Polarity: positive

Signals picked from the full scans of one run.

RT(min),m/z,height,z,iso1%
3.75,397.032,4.7e1,-,-
3.76,182.065,1.1e2,-,-
3.76,210.065,4.3e1,-,-
3.81,236.136,5.0e1,-,-
3.83,1059.256,1.1e2,-,-
3.83,414.082,9.4e1,-,-
3.83,801.207,9.2e1,2,57
3.83,602.097,8.1e1,1,51
3.83,378.023,8.0e1,-,-
3.83,611.193,7.7e1,-,-
3.83,415.088,6.2e1,-,-
3.83,599.159,5.3e1,2,50
3.83,1021.263,3.5e1,-,-
3.84,175.039,1.2e2,-,-
3.84,549.178,1.2e2,1,31
3.84,792.247,8.9e1,-,-
3.84,207.480,8.1e1,-,-
3.84,811.214,8.0e1,1,38
3.84,233.083,6.3e1,-,-
3.84,448.046,5.9e1,-,-
3.84,994.274,5.6e1,1,40
3.84,531.167,5.4e1,-,-
3.84,774.242,4.7e1,-,-
3.84,482.049,4.6e1,-,-
3.84,573.141,4.1e1,-,-
3.84,1061.250,3.9e1,-,-
3.84,145.049,3.8e1,-,-
3.84,1213.295,3.6e1,-,-
3.84,606.649,3.3e1,-,-
3.86,385.111,3.4e1,-,-
3.87,595.169,1.1e2,-,-
3.87,920.124,6.7e1,-,-
3.87,479.079,5.7e1,-,-
3.87,783.226,3.8e1,-,-
3.88,452.035,9.9e1,-,-
3.88,383.123,8.7e1,-,-
3.88,423.078,8.3e1,-,-
3.88,319.142,8.1e1,-,-
3.88,535.000,6.3e1,-,-
3.88,398.111,5.8e1,-,-
